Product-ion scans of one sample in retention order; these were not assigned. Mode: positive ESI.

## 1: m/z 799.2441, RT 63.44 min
BEGIN PEAKS
184.191 = 51;
264.103 = 262;
265.242 = 179;
266.310 = 140;
267.276 = 122;
292.278 = 96;
547.514 = 163;
548.275 = 42;
616.762 = 331;
617.664 = 854;
618.668 = 378;
619.771 = 999;
620.778 = 41;
621.860 = 46;
635.719 = 638;
636.918 = 92;
637.844 = 239;
781.731 = 138;
782.814 = 50
END PEAKS

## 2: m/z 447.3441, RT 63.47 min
BEGIN PEAKS
141.094 = 236;
351.200 = 229;
411.409 = 161;
447.350 = 999
END PEAKS

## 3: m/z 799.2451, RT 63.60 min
BEGIN PEAKS
265.126 = 164;
390.236 = 342;
427.329 = 109;
437.440 = 206;
438.705 = 151;
461.357 = 157;
547.354 = 110;
614.828 = 110;
616.641 = 230;
617.969 = 428;
618.712 = 278;
634.652 = 169;
635.759 = 202;
636.724 = 355;
675.698 = 219;
711.631 = 120;
735.241 = 163;
739.627 = 191;
755.451 = 999;
756.606 = 204;
780.667 = 460;
781.513 = 149
END PEAKS

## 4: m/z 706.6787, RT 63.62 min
BEGIN PEAKS
184.073 = 999;
264.269 = 138;
327.075 = 57;
328.075 = 52;
453.215 = 85;
454.221 = 111;
530.528 = 46;
580.362 = 136
END PEAKS

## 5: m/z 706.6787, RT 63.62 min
BEGIN PEAKS
184.030 = 206;
407.349 = 56;
409.178 = 74;
453.338 = 48;
454.268 = 49;
565.313 = 103;
579.443 = 245;
580.422 = 999;
581.422 = 92;
627.583 = 55;
630.715 = 298;
646.517 = 50;
647.935 = 72;
648.595 = 593;
649.443 = 46;
661.760 = 50;
688.733 = 149;
689.652 = 70
END PEAKS

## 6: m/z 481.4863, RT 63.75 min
BEGIN PEAKS
388.403 = 45;
406.420 = 152;
425.419 = 155;
426.444 = 926;
427.445 = 999;
481.486 = 322
END PEAKS

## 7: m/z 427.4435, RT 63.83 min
BEGIN PEAKS
95.026 = 357;
136.023 = 252;
139.868 = 862;
144.172 = 370;
164.154 = 151;
167.125 = 490;
178.208 = 288;
181.176 = 378;
186.039 = 524;
216.069 = 389;
252.141 = 373;
253.193 = 478;
286.266 = 474;
295.056 = 409;
300.300 = 470;
301.272 = 423;
309.298 = 999;
315.219 = 356;
329.374 = 608;
365.343 = 521;
409.403 = 513
END PEAKS

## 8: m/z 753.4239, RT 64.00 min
BEGIN PEAKS
385.138 = 140;
451.538 = 79;
470.080 = 218;
499.057 = 69;
613.857 = 124;
630.588 = 140;
633.501 = 76;
655.627 = 999;
683.600 = 184;
692.644 = 245;
694.782 = 439;
695.453 = 220;
696.649 = 202;
707.645 = 92;
709.715 = 157;
717.848 = 248
END PEAKS

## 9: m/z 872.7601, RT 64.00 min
BEGIN PEAKS
184.073 = 999;
185.076 = 133;
284.294 = 65;
634.647 = 349
END PEAKS

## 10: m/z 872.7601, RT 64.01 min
BEGIN PEAKS
184.099 = 240;
185.065 = 43;
597.589 = 84;
598.576 = 304;
652.723 = 462;
687.768 = 135;
731.444 = 44;
785.529 = 42;
814.815 = 999;
836.791 = 270;
837.757 = 46;
854.884 = 216
END PEAKS

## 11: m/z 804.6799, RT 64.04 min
BEGIN PEAKS
183.992 = 999;
663.946 = 58;
745.396 = 99;
786.726 = 53;
804.669 = 361
END PEAKS

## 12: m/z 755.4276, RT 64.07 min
BEGIN PEAKS
223.172 = 43;
236.271 = 55;
339.980 = 196;
340.906 = 67;
342.058 = 321;
363.385 = 165;
379.362 = 879;
380.462 = 517;
381.445 = 999;
697.514 = 245;
738.399 = 774
END PEAKS

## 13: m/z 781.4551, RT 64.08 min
BEGIN PEAKS
265.284 = 219;
412.484 = 104;
413.949 = 182;
444.448 = 999;
601.764 = 913;
619.585 = 282;
739.328 = 130;
764.028 = 663
END PEAKS

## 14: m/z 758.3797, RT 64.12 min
BEGIN PEAKS
109.101 = 47;
123.116 = 45;
146.981 = 52;
149.045 = 106;
184.073 = 999;
221.082 = 57;
225.043 = 43;
281.050 = 91;
294.313 = 83;
299.061 = 105;
339.288 = 119;
355.071 = 65;
359.029 = 66;
367.320 = 976;
369.335 = 491;
390.277 = 49;
392.292 = 181;
395.350 = 101;
415.032 = 50;
753.424 = 41;
758.381 = 886
END PEAKS

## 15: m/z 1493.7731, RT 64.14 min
BEGIN PEAKS
91.054 = 53;
95.085 = 45;
119.085 = 48;
121.101 = 41;
176.992 = 47;
203.179 = 49;
256.958 = 114;
274.969 = 999;
311.257 = 156;
337.273 = 128;
597.487 = 209;
623.501 = 170
END PEAKS

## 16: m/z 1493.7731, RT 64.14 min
BEGIN PEAKS
597.479 = 244;
623.475 = 250;
853.550 = 45;
871.425 = 939;
879.474 = 50;
895.465 = 49;
897.438 = 999
END PEAKS

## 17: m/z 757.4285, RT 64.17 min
BEGIN PEAKS
184.074 = 102;
281.069 = 80;
342.021 = 78;
363.441 = 86;
379.099 = 141;
381.408 = 163;
382.230 = 58;
415.240 = 97;
423.364 = 87;
429.089 = 126;
451.526 = 62;
458.278 = 85;
503.132 = 292;
524.787 = 51;
573.603 = 139;
601.430 = 65;
624.837 = 51;
669.892 = 59;
697.497 = 679;
698.579 = 999;
739.744 = 501;
740.673 = 295
END PEAKS

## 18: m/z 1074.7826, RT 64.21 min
BEGIN PEAKS
406.197 = 95;
424.264 = 526;
448.307 = 66;
482.661 = 72;
494.533 = 50;
498.493 = 69;
550.492 = 559;
568.506 = 219;
589.465 = 108;
655.547 = 87;
724.624 = 200;
746.686 = 408;
764.628 = 999;
768.705 = 76;
790.531 = 429;
818.501 = 235;
827.155 = 95;
891.806 = 365;
1015.926 = 95;
1022.600 = 47;
1057.112 = 332;
1066.483 = 61
END PEAKS

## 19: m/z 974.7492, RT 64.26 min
BEGIN PEAKS
279.032 = 191;
387.245 = 182;
509.120 = 683;
523.836 = 161;
558.836 = 213;
562.128 = 137;
563.484 = 172;
579.740 = 142;
665.483 = 116;
667.516 = 126;
699.648 = 387;
719.587 = 273;
877.820 = 257;
913.650 = 472;
915.152 = 274;
946.637 = 150;
948.473 = 357;
956.229 = 747;
957.220 = 705;
958.234 = 999;
969.079 = 149;
972.748 = 397
END PEAKS

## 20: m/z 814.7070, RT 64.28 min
BEGIN PEAKS
120.966 = 103;
164.008 = 135;
184.073 = 999;
185.077 = 53;
207.997 = 115;
424.385 = 95;
425.388 = 46;
651.535 = 89;
673.514 = 308
END PEAKS

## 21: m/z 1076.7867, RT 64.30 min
BEGIN PEAKS
422.441 = 126;
426.224 = 456;
442.377 = 122;
454.172 = 136;
489.426 = 110;
500.457 = 137;
551.575 = 163;
606.587 = 86;
695.789 = 84;
720.022 = 112;
747.638 = 122;
748.602 = 106;
765.617 = 574;
766.657 = 999;
770.835 = 139;
792.674 = 265;
798.678 = 108;
892.887 = 98;
961.192 = 91;
998.749 = 128;
1017.867 = 207;
1058.972 = 124
END PEAKS

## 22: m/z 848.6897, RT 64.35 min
BEGIN PEAKS
184.073 = 144;
185.077 = 28;
186.077 = 9;
848.693 = 999
END PEAKS

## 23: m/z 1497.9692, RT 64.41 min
BEGIN PEAKS
597.498 = 75;
598.603 = 185;
599.568 = 79;
600.622 = 129;
623.649 = 129;
624.663 = 133;
625.565 = 153;
847.555 = 79;
871.502 = 125;
872.518 = 417;
873.474 = 682;
874.495 = 818;
875.565 = 321;
880.250 = 70;
897.520 = 231;
898.557 = 718;
899.546 = 999;
900.540 = 468;
901.721 = 123;
1356.898 = 77;
1454.084 = 83;
1480.062 = 190
END PEAKS

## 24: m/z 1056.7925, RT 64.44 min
BEGIN PEAKS
406.153 = 63;
429.391 = 75;
430.326 = 62;
649.576 = 315;
651.542 = 999;
652.375 = 59;
747.482 = 130;
1038.931 = 79
END PEAKS

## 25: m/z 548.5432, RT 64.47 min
BEGIN PEAKS
135.117 = 40;
247.242 = 116;
264.269 = 80;
265.253 = 134;
282.279 = 311;
283.283 = 41;
284.295 = 999;
285.298 = 151
END PEAKS

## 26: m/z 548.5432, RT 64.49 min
BEGIN PEAKS
265.246 = 121;
282.265 = 999;
284.272 = 976;
530.647 = 492
END PEAKS

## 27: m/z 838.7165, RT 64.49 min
BEGIN PEAKS
264.268 = 72;
280.300 = 222;
281.303 = 86;
292.300 = 999;
293.303 = 428;
310.310 = 102;
311.313 = 43;
320.331 = 54;
658.650 = 73;
659.652 = 114;
660.662 = 46;
661.669 = 55
END PEAKS

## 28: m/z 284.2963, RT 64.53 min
BEGIN PEAKS
88.123 = 116;
102.131 = 121;
111.079 = 72;
125.018 = 54;
144.059 = 48;
149.073 = 42;
178.140 = 62;
186.146 = 62;
191.093 = 49;
200.180 = 139;
214.219 = 95;
226.104 = 47;
228.226 = 128;
229.149 = 120;
242.279 = 48;
247.173 = 101;
248.202 = 81;
249.239 = 603;
254.194 = 43;
266.250 = 296;
267.264 = 999
END PEAKS

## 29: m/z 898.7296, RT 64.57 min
BEGIN PEAKS
183.993 = 697;
274.851 = 79;
337.227 = 45;
338.269 = 86;
503.371 = 65;
623.426 = 140;
624.507 = 999;
625.451 = 70;
626.165 = 67;
834.937 = 41;
868.889 = 128;
880.838 = 186;
881.761 = 46
END PEAKS

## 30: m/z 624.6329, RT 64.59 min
BEGIN PEAKS
203.177 = 41;
266.317 = 43;
269.271 = 55;
270.284 = 90;
284.272 = 42;
314.363 = 62;
337.286 = 819;
338.316 = 938;
568.543 = 54;
606.634 = 999
END PEAKS

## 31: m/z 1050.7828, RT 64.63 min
BEGIN PEAKS
398.274 = 56;
400.460 = 98;
415.369 = 90;
416.315 = 83;
424.426 = 159;
446.192 = 80;
474.415 = 57;
526.439 = 363;
544.314 = 235;
631.603 = 46;
666.974 = 79;
725.525 = 95;
746.644 = 341;
764.727 = 999;
767.082 = 47;
794.841 = 48;
867.708 = 83;
889.718 = 44;
928.082 = 51;
1004.971 = 45;
1005.820 = 77;
1032.848 = 115
END PEAKS

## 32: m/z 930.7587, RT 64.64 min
BEGIN PEAKS
471.135 = 130;
563.712 = 119;
573.792 = 105;
577.632 = 115;
617.624 = 110;
628.670 = 207;
740.830 = 107;
744.530 = 189;
747.671 = 158;
810.719 = 152;
826.765 = 134;
840.819 = 143;
842.093 = 149;
859.061 = 110;
868.675 = 185;
870.620 = 164;
871.775 = 497;
895.707 = 292;
898.660 = 121;
912.800 = 999;
913.733 = 192;
920.997 = 147
END PEAKS

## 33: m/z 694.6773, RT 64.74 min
BEGIN PEAKS
140.963 = 104;
179.094 = 100;
211.123 = 174;
257.125 = 140;
269.272 = 115;
303.200 = 150;
311.263 = 219;
367.364 = 102;
385.340 = 214;
412.411 = 193;
438.444 = 210;
535.538 = 112;
579.693 = 168;
618.691 = 421;
621.735 = 336;
631.709 = 125;
636.570 = 999;
649.629 = 157;
659.620 = 114;
676.662 = 658;
677.540 = 595;
678.147 = 134
END PEAKS

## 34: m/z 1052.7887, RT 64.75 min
BEGIN PEAKS
398.308 = 128;
401.288 = 63;
402.282 = 81;
416.221 = 52;
417.268 = 212;
426.349 = 111;
445.280 = 119;
526.299 = 54;
527.413 = 128;
528.347 = 61;
708.855 = 45;
745.996 = 45;
747.503 = 52;
748.714 = 44;
765.623 = 219;
766.608 = 204;
867.689 = 46;
869.799 = 49;
969.692 = 54;
993.947 = 137;
1035.137 = 146;
1052.800 = 999
END PEAKS

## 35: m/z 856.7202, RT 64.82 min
BEGIN PEAKS
183.956 = 39;
347.411 = 33;
436.375 = 32;
447.515 = 46;
450.480 = 32;
617.097 = 27;
673.744 = 37;
702.888 = 26;
726.543 = 27;
738.793 = 37;
741.181 = 31;
769.304 = 192;
784.920 = 60;
797.631 = 149;
818.774 = 40;
820.763 = 38;
828.282 = 22;
829.845 = 37;
837.848 = 80;
838.750 = 93;
839.426 = 58;
856.725 = 999
END PEAKS

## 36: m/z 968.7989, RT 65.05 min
BEGIN PEAKS
272.041 = 65;
297.049 = 180;
397.394 = 80;
508.497 = 289;
563.890 = 242;
627.454 = 227;
628.623 = 92;
663.202 = 260;
695.530 = 199;
703.089 = 80;
756.079 = 166;
770.697 = 178;
773.838 = 341;
813.710 = 301;
848.319 = 140;
870.779 = 181;
885.629 = 271;
889.323 = 999;
900.643 = 698;
950.100 = 345;
951.114 = 145;
951.818 = 253
END PEAKS

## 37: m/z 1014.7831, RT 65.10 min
BEGIN PEAKS
91.054 = 44;
93.070 = 49;
95.085 = 50;
282.279 = 159;
310.310 = 249;
514.533 = 43;
532.544 = 999;
630.520 = 300
END PEAKS

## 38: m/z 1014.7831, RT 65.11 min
BEGIN PEAKS
385.205 = 67;
403.343 = 52;
532.643 = 64;
550.680 = 99;
607.632 = 51;
630.558 = 999;
631.602 = 57;
996.787 = 443;
997.825 = 69
END PEAKS

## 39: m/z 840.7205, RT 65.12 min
BEGIN PEAKS
345.288 = 60;
358.977 = 58;
444.517 = 83;
480.196 = 58;
516.323 = 68;
517.314 = 140;
521.413 = 83;
574.532 = 59;
634.074 = 265;
642.945 = 88;
655.561 = 112;
660.733 = 522;
678.800 = 581;
700.623 = 101;
716.762 = 133;
742.740 = 192;
753.670 = 181;
764.122 = 218;
781.611 = 121;
794.682 = 93;
822.799 = 999;
824.068 = 65
END PEAKS

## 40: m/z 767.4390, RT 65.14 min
BEGIN PEAKS
264.230 = 640;
265.120 = 304;
355.351 = 74;
407.288 = 299;
429.309 = 180;
441.260 = 191;
506.263 = 289;
605.755 = 999;
622.933 = 413;
663.636 = 129;
669.527 = 484;
695.970 = 360;
725.857 = 170;
731.692 = 101;
739.785 = 668;
749.790 = 383;
750.690 = 235
END PEAKS

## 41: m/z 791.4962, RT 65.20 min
BEGIN PEAKS
264.217 = 328;
322.009 = 84;
435.536 = 59;
436.501 = 142;
600.646 = 63;
612.617 = 906;
614.701 = 139;
630.665 = 263;
651.544 = 999;
652.325 = 87;
762.489 = 47;
775.657 = 157
END PEAKS

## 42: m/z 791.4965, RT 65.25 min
BEGIN PEAKS
184.020 = 310;
283.258 = 89;
300.837 = 53;
321.960 = 350;
371.185 = 446;
387.297 = 59;
417.455 = 415;
435.529 = 999;
489.273 = 60;
508.441 = 145;
527.263 = 97;
573.529 = 46;
606.549 = 115;
610.532 = 47;
650.567 = 353;
668.436 = 128;
693.626 = 85;
709.581 = 136;
719.791 = 125;
748.700 = 129;
774.258 = 379
END PEAKS

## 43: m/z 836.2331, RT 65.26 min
BEGIN PEAKS
183.998 = 84;
266.972 = 52;
269.033 = 87;
280.959 = 121;
282.006 = 130;
282.983 = 261;
284.048 = 66;
285.046 = 50;
355.009 = 436;
356.016 = 518;
356.992 = 999;
358.009 = 356;
359.092 = 272;
431.043 = 158;
432.042 = 97;
505.077 = 188;
506.106 = 82;
507.194 = 113;
581.238 = 68;
651.542 = 865;
738.705 = 57;
819.098 = 180
END PEAKS

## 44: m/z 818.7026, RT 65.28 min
BEGIN PEAKS
239.998 = 340;
253.878 = 119;
401.767 = 246;
566.453 = 543;
567.310 = 999;
575.529 = 661;
577.628 = 747;
615.398 = 589;
617.566 = 415;
646.470 = 672;
693.976 = 550;
695.685 = 418;
758.451 = 546;
762.071 = 159;
776.977 = 212;
782.951 = 828;
801.237 = 966;
805.353 = 519
END PEAKS

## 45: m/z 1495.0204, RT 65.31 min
BEGIN PEAKS
337.330 = 109;
623.533 = 218;
625.704 = 64;
852.661 = 64;
869.655 = 111;
871.516 = 999;
872.603 = 394;
875.297 = 178;
876.465 = 120;
879.468 = 107;
880.571 = 103;
893.452 = 141;
895.628 = 79;
897.472 = 733;
898.586 = 505;
899.359 = 173;
901.552 = 320;
904.201 = 87;
919.487 = 232;
921.482 = 81;
922.163 = 91;
1434.846 = 72
END PEAKS

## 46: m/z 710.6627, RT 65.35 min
BEGIN PEAKS
227.194 = 147;
241.175 = 108;
255.276 = 85;
269.305 = 87;
283.282 = 86;
311.267 = 162;
409.223 = 96;
437.417 = 159;
451.459 = 100;
465.500 = 154;
479.494 = 186;
507.561 = 88;
521.579 = 516;
530.566 = 590;
548.727 = 222;
612.897 = 106;
655.295 = 169;
665.555 = 999;
679.737 = 85;
692.731 = 365;
693.673 = 597;
694.702 = 92
END PEAKS

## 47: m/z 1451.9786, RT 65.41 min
BEGIN PEAKS
405.342 = 535;
576.551 = 774;
582.414 = 135;
784.718 = 207;
825.381 = 287;
828.285 = 109;
841.744 = 999;
844.711 = 527;
851.368 = 352;
876.874 = 254;
930.561 = 188;
1077.796 = 166;
1170.657 = 245;
1210.708 = 247;
1310.968 = 659;
1391.770 = 788;
1434.115 = 241
END PEAKS

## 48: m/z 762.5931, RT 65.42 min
BEGIN PEAKS
183.987 = 999;
185.046 = 111;
534.310 = 60;
538.442 = 47;
743.833 = 60;
745.420 = 57
END PEAKS

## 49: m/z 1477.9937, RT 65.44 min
BEGIN PEAKS
411.174 = 310;
452.430 = 379;
602.388 = 308;
603.897 = 606;
623.475 = 330;
626.868 = 341;
826.707 = 420;
831.496 = 302;
849.686 = 538;
853.994 = 312;
873.469 = 348;
875.334 = 478;
876.479 = 978;
877.637 = 774;
893.519 = 408;
901.622 = 483;
902.678 = 484;
910.490 = 320;
1210.971 = 426;
1243.439 = 920;
1459.381 = 598;
1460.076 = 999
END PEAKS

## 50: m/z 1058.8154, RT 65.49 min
BEGIN PEAKS
300.852 = 160;
554.211 = 222;
560.233 = 64;
651.547 = 999;
804.653 = 257;
806.736 = 57;
843.686 = 203;
846.472 = 120;
891.248 = 46;
995.809 = 76;
1007.487 = 234;
1012.478 = 141
END PEAKS

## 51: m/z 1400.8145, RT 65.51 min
BEGIN PEAKS
753.355 = 107;
754.357 = 203;
755.355 = 999
END PEAKS

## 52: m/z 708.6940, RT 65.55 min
BEGIN PEAKS
184.073 = 76;
264.268 = 40;
495.264 = 487;
551.327 = 999;
607.389 = 677;
663.451 = 133
END PEAKS

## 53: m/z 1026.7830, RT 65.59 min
BEGIN PEAKS
546.783 = 44;
579.443 = 49;
651.447 = 46;
821.536 = 42;
915.653 = 95;
937.983 = 44;
939.039 = 48;
971.642 = 999;
1009.265 = 50
END PEAKS

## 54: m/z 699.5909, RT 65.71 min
BEGIN PEAKS
269.277 = 56;
357.292 = 468;
375.290 = 168;
429.300 = 999;
681.564 = 476
END PEAKS

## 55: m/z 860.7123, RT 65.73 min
BEGIN PEAKS
184.073 = 999;
185.076 = 42
END PEAKS

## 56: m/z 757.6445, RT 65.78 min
BEGIN PEAKS
161.070 = 139;
184.011 = 999;
294.268 = 188;
296.269 = 192;
312.226 = 195;
367.405 = 286;
390.232 = 152;
392.182 = 269;
419.152 = 180;
505.403 = 312;
553.867 = 144;
574.531 = 272;
577.693 = 136;
617.548 = 352;
628.487 = 176;
645.496 = 159;
649.776 = 167;
654.707 = 177;
674.626 = 166;
702.816 = 144;
739.502 = 660;
740.818 = 578
END PEAKS

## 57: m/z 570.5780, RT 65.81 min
BEGIN PEAKS
185.099 = 265;
199.112 = 399;
213.239 = 158;
395.452 = 200;
423.469 = 999;
525.438 = 93;
534.573 = 46;
552.473 = 115;
553.464 = 333
END PEAKS

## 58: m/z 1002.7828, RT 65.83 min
BEGIN PEAKS
478.464 = 999;
563.315 = 495;
693.798 = 226;
746.570 = 445;
764.528 = 473;
765.588 = 449;
781.742 = 684;
834.158 = 903;
896.511 = 303;
899.954 = 359;
945.906 = 717;
948.932 = 411;
957.960 = 947;
983.441 = 855;
985.916 = 440
END PEAKS

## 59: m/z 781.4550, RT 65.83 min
BEGIN PEAKS
265.202 = 106;
277.270 = 108;
441.187 = 89;
473.016 = 116;
533.631 = 152;
587.710 = 288;
600.657 = 386;
601.714 = 912;
640.566 = 189;
669.960 = 117;
683.434 = 157;
700.104 = 235;
707.646 = 111;
721.304 = 103;
746.131 = 499;
748.993 = 70;
763.667 = 999
END PEAKS

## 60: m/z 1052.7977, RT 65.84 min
BEGIN PEAKS
303.199 = 91;
398.438 = 88;
400.216 = 63;
426.401 = 72;
430.276 = 66;
448.418 = 59;
474.464 = 105;
526.368 = 582;
583.800 = 89;
587.773 = 122;
607.676 = 59;
748.561 = 266;
764.605 = 106;
766.616 = 999;
767.265 = 63;
869.721 = 369;
965.121 = 89;
969.197 = 77;
992.939 = 121;
993.803 = 719;
1007.177 = 64;
1034.998 = 390
END PEAKS

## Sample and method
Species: Mus musculus
Acquired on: LTQ Orbitrap Velos
Sample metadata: method: LC-MS/MS lipidomics, positive mode, C18 150 mm; strain: C57BL/6J; extract: MPLEx chloroform/methanol, lipid phase; treatment: mock (PBS); time: 2 days; material: brain cortex
Data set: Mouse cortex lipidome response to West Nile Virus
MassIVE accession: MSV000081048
